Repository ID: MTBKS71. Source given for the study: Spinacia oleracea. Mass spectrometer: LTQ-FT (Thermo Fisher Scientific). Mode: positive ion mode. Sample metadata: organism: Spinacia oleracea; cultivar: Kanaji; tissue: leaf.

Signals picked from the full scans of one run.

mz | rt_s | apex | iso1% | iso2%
812.420 | 1925 | 9.5e3 | - | -
236.184 | 1927 | 1.7e4 | - | -
523.360 | 1927 | 1.1e4 | - | -
552.823 | 1929 | 1.2e4 | - | -
810.889 | 1929 | 1.1e4 | - | -
394.875 | 1929 | 9.6e3 | - | -
502.568 | 1929 | 8.4e3 | - | -
425.250 | 1929 | 8.2e3 | - | -
394.865 | 1931 | 9.2e3 | - | -
425.238 | 1931 | 8.1e3 | - | -
502.553 | 1931 | 7.4e3 | - | -
667.131 | 1937 | 2.8e4 | 33 | -
1338.432 | 1939 | 1.4e4 | - | -
804.062 | 1939 | 1.1e4 | - | -
1339.101 | 1939 | 8.8e3 | - | -
927.460 | 1939 | 8.7e3 | - | -
1004.279 | 1939 | 7.5e3 | - | -
803.661 | 1944 | 2.7e4 | - | -
803.461 | 1944 | 2.4e4 | - | -
789.753 | 1944 | 8.4e3 | - | -
541.277 | 1944 | 7.8e3 | - | -
394.884 | 1944 | 7.5e3 | - | -
614.227 | 1946 | 1.3e4 | - | -
691.003 | 1946 | 1.3e4 | - | -
552.806 | 1946 | 1.2e4 | - | -
308.001 | 1946 | 1.1e4 | 25 | 87
394.867 | 1946 | 8.7e3 | - | -
921.327 | 1946 | 8.6e3 | - | -
502.550 | 1946 | 8.6e3 | - | -
425.237 | 1946 | 7.9e3 | - | -
803.862 | 1948 | 2.4e4 | - | -
1338.767 | 1948 | 1.2e4 | 30 | -
803.260 | 1948 | 1.1e4 | 71 | -
236.184 | 1950 | 1.8e4 | - | -
691.013 | 1950 | 1.4e4 | - | -
614.237 | 1950 | 1.3e4 | - | -
460.680 | 1950 | 8.6e3 | - | -
1381.967 | 1950 | 8.4e3 | - | -
425.243 | 1950 | 8.3e3 | - | -
502.558 | 1950 | 7.5e3 | - | -
308.001 | 1952 | 1.2e4 | 24 | -
1339.435 | 1952 | 7.5e3 | - | -
350.117 | 1954 | 2.0e4 | - | -
614.246 | 1956 | 1.5e4 | - | -
691.024 | 1956 | 1.5e4 | - | -
552.824 | 1956 | 1.3e4 | - | -
789.738 | 1956 | 1.2e4 | - | -
394.879 | 1956 | 1.1e4 | - | -
425.253 | 1956 | 1.0e4 | - | -
1105.623 | 1956 | 9.2e3 | - | -
502.568 | 1956 | 9.1e3 | - | -
1382.013 | 1956 | 8.7e3 | - | -
460.688 | 1956 | 8.5e3 | - | -
921.357 | 1956 | 8.1e3 | - | -
368.554 | 1956 | 7.9e3 | - | -
552.835 | 1958 | 1.2e4 | - | -
649.344 | 1965 | 1.4e4 | - | -
236.184 | 1970 | 1.9e4 | - | -
541.282 | 1972 | 2.0e4 | - | -
382.030 | 1972 | 7.6e3 | - | -
789.752 | 1974 | 1.3e4 | - | -
921.374 | 1974 | 8.4e3 | - | -
691.034 | 1976 | 1.5e4 | - | -
309.998 | 1976 | 1.2e4 | - | -
394.883 | 1976 | 1.1e4 | - | -
502.574 | 1976 | 1.0e4 | - | -
812.421 | 1976 | 9.9e3 | - | -
425.257 | 1976 | 9.8e3 | - | -
460.695 | 1976 | 9.2e3 | - | -
667.131 | 1978 | 1.0e4 | - | -
308.001 | 1978 | 1.0e4 | - | -
631.334 | 1980 | 1.7e4 | 32 | -
614.255 | 1980 | 1.3e4 | - | -
552.830 | 1980 | 1.3e4 | - | -
1382.039 | 1980 | 8.0e3 | - | -
659.273 | 1986 | 9.6e3 | - | -
507.273 | 1988 | 2.5e4 | - | -
625.277 | 1988 | 9.7e3 | - | -
405.207 | 1988 | 7.8e3 | - | -
552.846 | 1990 | 7.7e3 | - | -
541.612 | 1994 | 8.3e3 | - | -
551.353 | 1996 | 1.5e4 | 47 | -
460.675 | 1996 | 8.0e3 | - | -
508.276 | 1996 | 6.8e3 | - | -
236.184 | 1998 | 2.0e4 | - | -
614.273 | 1998 | 7.6e3 | - | -
681.146 | 2000 | 2.0e4 | 36 | -
691.041 | 2000 | 1.4e4 | - | -
552.835 | 2002 | 1.2e4 | - | -
697.141 | 2002 | 1.1e4 | 37 | -
789.757 | 2002 | 1.0e4 | - | -
394.888 | 2002 | 9.8e3 | - | -
502.579 | 2002 | 9.4e3 | - | -
425.260 | 2002 | 9.2e3 | - | -
460.698 | 2002 | 8.2e3 | - | -
308.001 | 2004 | 1.1e4 | - | -
541.617 | 2004 | 8.9e3 | - | -
425.248 | 2008 | 7.6e3 | - | -
460.686 | 2008 | 7.1e3 | - | -
394.867 | 2010 | 8.1e3 | - | -
